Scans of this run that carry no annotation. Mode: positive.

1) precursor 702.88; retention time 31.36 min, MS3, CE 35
pico 693.809 intens. 9999
pico 647.357 intens. 9301
pico 694.657 intens. 5751
pico 669.905 intens. 5497
pico 687.254 intens. 5346
pico 671.370 intens. 4633
pico 688.414 intens. 4475
pico 685.822 intens. 4170
pico 684.477 intens. 3149
pico 636.698 intens. 3005
pico 692.063 intens. 2776
pico 672.472 intens. 1924
pico 682.771 intens. 1710
pico 648.170 intens. 1684

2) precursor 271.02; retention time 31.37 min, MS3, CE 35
pico 253.074 intens. 9999
pico 243.166 intens. 3374
pico 164.994 intens. 2090
pico 182.973 intens. 1220
pico 224.994 intens. 1022
pico 193.040 intens. 348
pico 211.195 intens. 329
pico 129.046 intens. 276
pico 197.029 intens. 225
pico 163.219 intens. 204

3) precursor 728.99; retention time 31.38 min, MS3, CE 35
pico 703.768 intens. 9999
pico 681.762 intens. 5761
pico 715.754 intens. 5707
pico 673.944 intens. 4267
pico 633.031 intens. 1494
pico 353.380 intens. 934

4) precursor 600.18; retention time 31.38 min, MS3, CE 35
pico 582.583 intens. 9999
pico 578.129 intens. 3999
pico 590.497 intens. 3654
pico 572.495 intens. 3647
pico 571.341 intens. 3388
pico 588.678 intens. 2531
pico 593.055 intens. 2302
pico 554.192 intens. 2287
pico 587.612 intens. 2125
pico 574.693 intens. 1686
pico 552.727 intens. 1169
pico 566.429 intens. 1058
pico 561.945 intens. 566
pico 586.292 intens. 507

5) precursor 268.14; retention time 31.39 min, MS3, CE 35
pico 212.064 intens. 9999
pico 252.114 intens. 325
pico 148.848 intens. 133

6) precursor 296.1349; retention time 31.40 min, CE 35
pico 164.024 intens. 9999

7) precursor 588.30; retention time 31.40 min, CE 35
pico 455.174 intens. 9999
pico 356.185 intens. 3078
pico 361.267 intens. 1828
pico 570.426 intens. 796
pico 228.043 intens. 753
pico 343.201 intens. 562
pico 437.913 intens. 532
pico 576.808 intens. 405
pico 427.145 intens. 401
pico 571.321 intens. 373
pico 553.396 intens. 324
pico 578.743 intens. 307
pico 566.806 intens. 266
pico 557.476 intens. 253

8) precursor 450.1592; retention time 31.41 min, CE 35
pico 270.998 intens. 9999
pico 431.847 intens. 2282
pico 432.694 intens. 2250
pico 441.086 intens. 1874
pico 438.135 intens. 947
pico 429.420 intens. 823
pico 395.439 intens. 706
pico 417.825 intens. 594
pico 440.104 intens. 483
pico 407.349 intens. 441
pico 225.212 intens. 406
pico 164.968 intens. 389
pico 413.697 intens. 386
pico 428.799 intens. 344

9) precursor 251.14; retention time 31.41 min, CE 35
pico 233.101 intens. 9999
pico 234.203 intens. 662
pico 147.013 intens. 430
pico 204.140 intens. 336

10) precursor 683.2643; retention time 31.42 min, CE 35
pico 669.536 intens. 9999
pico 643.426 intens. 5776
pico 668.253 intens. 4218
pico 664.805 intens. 2868
pico 251.131 intens. 2461
pico 666.023 intens. 1849
pico 670.272 intens. 1636
pico 674.008 intens. 1595
pico 660.719 intens. 1482
pico 658.074 intens. 1356
pico 595.974 intens. 1172
pico 606.627 intens. 1155
pico 646.306 intens. 1097
pico 652.114 intens. 1062

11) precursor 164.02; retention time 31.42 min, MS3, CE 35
pico 149.100 intens. 9999
pico 123.160 intens. 3653
pico 70.949 intens. 1539

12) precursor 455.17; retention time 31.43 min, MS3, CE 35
pico 356.242 intens. 9999
pico 438.282 intens. 4978
pico 228.137 intens. 2263
pico 369.297 intens. 2251
pico 427.126 intens. 2141
pico 342.340 intens. 1566
pico 437.406 intens. 1388
pico 410.326 intens. 999
pico 338.088 intens. 728
pico 214.006 intens. 720
pico 200.188 intens. 640
pico 409.206 intens. 294
pico 344.246 intens. 245
pico 319.919 intens. 235

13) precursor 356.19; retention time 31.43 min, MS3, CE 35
pico 338.204 intens. 9999
pico 339.244 intens. 8754
pico 228.104 intens. 5375
pico 321.286 intens. 4660
pico 322.295 intens. 3921
pico 297.267 intens. 2185
pico 199.934 intens. 1068
pico 280.243 intens. 920
pico 310.562 intens. 240
pico 290.532 intens. 238
pico 304.396 intens. 237
pico 252.345 intens. 120
pico 245.130 intens. 110

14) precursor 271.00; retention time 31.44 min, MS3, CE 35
pico 253.036 intens. 9999
pico 224.977 intens. 2008
pico 164.926 intens. 1878
pico 243.001 intens. 1495
pico 192.765 intens. 924
pico 213.241 intens. 780
pico 183.206 intens. 476
pico 143.094 intens. 140

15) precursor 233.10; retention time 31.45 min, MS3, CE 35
pico 204.082 intens. 9999
pico 146.981 intens. 4438
pico 69.910 intens. 167
pico 216.037 intens. 139
pico 164.066 intens. 114

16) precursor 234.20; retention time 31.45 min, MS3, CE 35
pico 146.941 intens. 9999
pico 87.970 intens. 362
pico 173.882 intens. 270
pico 163.683 intens. 164

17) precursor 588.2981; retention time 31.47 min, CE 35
pico 455.222 intens. 9999
pico 356.272 intens. 3015
pico 361.210 intens. 2101
pico 228.221 intens. 1163
pico 577.217 intens. 1009
pico 570.542 intens. 811
pico 438.230 intens. 685
pico 571.473 intens. 578
pico 555.225 intens. 573
pico 427.165 intens. 479
pico 573.746 intens. 445
pico 574.921 intens. 424
pico 200.123 intens. 365
pico 510.610 intens. 336

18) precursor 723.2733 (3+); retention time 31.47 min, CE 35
pico 1990.889 intens. 9999
pico 942.236 intens. 6489
pico 690.657 intens. 6464
pico 990.732 intens. 6430
pico 991.700 intens. 5493
pico 714.240 intens. 5351
pico 711.722 intens. 4936
pico 708.692 intens. 4895
pico 1035.290 intens. 4724
pico 994.070 intens. 3828
pico 662.992 intens. 3274
pico 1871.337 intens. 2851
pico 684.828 intens. 2785
pico 1960.557 intens. 2401

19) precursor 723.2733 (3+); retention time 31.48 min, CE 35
pico 690.580 intens. 9999
pico 942.104 intens. 7084
pico 1983.555 intens. 5810
pico 708.435 intens. 5322
pico 994.216 intens. 4897
pico 991.713 intens. 4865
pico 1988.687 intens. 4580
pico 711.698 intens. 3830
pico 990.697 intens. 3610
pico 1035.278 intens. 3469
pico 684.692 intens. 3342
pico 1996.609 intens. 3112
pico 663.193 intens. 2693
pico 1020.097 intens. 2680

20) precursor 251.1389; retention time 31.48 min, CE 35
pico 233.048 intens. 9999
pico 234.181 intens. 570
pico 204.175 intens. 351
pico 146.934 intens. 287
pico 104.967 intens. 107
pico 129.034 intens. 103

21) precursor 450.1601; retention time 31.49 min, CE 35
pico 271.095 intens. 9999
pico 432.418 intens. 3942
pico 431.479 intens. 2829
pico 438.484 intens. 2274
pico 440.742 intens. 1666
pico 375.235 intens. 1256
pico 439.791 intens. 775
pico 364.325 intens. 697
pico 399.943 intens. 533
pico 391.861 intens. 490
pico 435.919 intens. 479
pico 341.917 intens. 474
pico 441.391 intens. 426
pico 372.880 intens. 396

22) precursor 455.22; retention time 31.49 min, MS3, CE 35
pico 356.281 intens. 9999
pico 438.294 intens. 5156
pico 427.234 intens. 2776
pico 228.152 intens. 2539
pico 437.233 intens. 2084
pico 410.320 intens. 1012
pico 342.158 intens. 682
pico 327.034 intens. 592
pico 369.337 intens. 566
pico 182.124 intens. 551
pico 182.995 intens. 505
pico 325.261 intens. 357
pico 344.087 intens. 351
pico 337.962 intens. 263

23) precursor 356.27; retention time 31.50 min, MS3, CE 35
pico 338.266 intens. 9999
pico 339.132 intens. 5014
pico 321.238 intens. 2466
pico 228.024 intens. 1979
pico 322.256 intens. 1380
pico 200.054 intens. 806
pico 304.320 intens. 643
pico 280.029 intens. 634
pico 297.514 intens. 323
pico 193.315 intens. 294
pico 224.204 intens. 281
pico 210.008 intens. 189
pico 309.661 intens. 139

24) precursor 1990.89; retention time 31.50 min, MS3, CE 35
pico 1934.916 intens. 9999
pico 1986.406 intens. 3828
pico 1967.285 intens. 1680
pico 1976.927 intens. 1512
pico 1932.267 intens. 1186
pico 1860.395 intens. 1118
pico 1976.104 intens. 616
pico 1939.585 intens. 593
pico 1937.726 intens. 518
pico 1963.991 intens. 306
pico 1820.359 intens. 290
pico 1946.437 intens. 244
pico 1961.338 intens. 240
pico 1921.792 intens. 222

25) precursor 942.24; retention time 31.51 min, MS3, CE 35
pico 851.307 intens. 9999
pico 924.119 intens. 7909
pico 918.104 intens. 6904
pico 898.646 intens. 5122
pico 919.519 intens. 4777
pico 928.720 intens. 4694
pico 907.522 intens. 4021
pico 521.135 intens. 3586
pico 875.763 intens. 3454
pico 921.379 intens. 2810
pico 813.449 intens. 1971
pico 730.497 intens. 1799
pico 648.300 intens. 1420
pico 492.324 intens. 1252

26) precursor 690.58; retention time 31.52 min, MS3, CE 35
pico 648.280 intens. 9999
pico 619.686 intens. 9628
pico 586.732 intens. 3759
pico 492.145 intens. 3686
pico 659.796 intens. 3449
pico 624.791 intens. 1739
pico 630.078 intens. 1208
pico 678.939 intens. 1101
pico 604.049 intens. 990
pico 266.096 intens. 887

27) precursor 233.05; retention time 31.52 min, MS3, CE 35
pico 204.043 intens. 9999
pico 146.996 intens. 4348
pico 69.935 intens. 190

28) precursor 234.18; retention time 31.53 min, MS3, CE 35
pico 146.919 intens. 9999
pico 87.748 intens. 375
pico 164.124 intens. 134

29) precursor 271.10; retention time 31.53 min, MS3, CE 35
pico 252.995 intens. 9999
pico 243.158 intens. 6108
pico 165.116 intens. 6025
pico 225.188 intens. 2517
pico 183.261 intens. 833
pico 181.889 intens. 827
pico 193.018 intens. 827

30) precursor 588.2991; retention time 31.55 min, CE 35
pico 455.185 intens. 9999
pico 356.264 intens. 3786
pico 361.168 intens. 1444
pico 571.387 intens. 799
pico 343.165 intens. 786
pico 570.437 intens. 701
pico 577.422 intens. 515
pico 228.061 intens. 429
pico 427.170 intens. 412
pico 573.193 intens. 363
pico 569.771 intens. 328
pico 573.967 intens. 325
pico 437.411 intens. 223
pico 495.398 intens. 214

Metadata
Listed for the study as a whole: food metagenome, blank sample
Instrument: LTQ-FT (Thermo Fisher Scientific)
Sample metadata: food: Bread; organism: food metagenome
Dataset: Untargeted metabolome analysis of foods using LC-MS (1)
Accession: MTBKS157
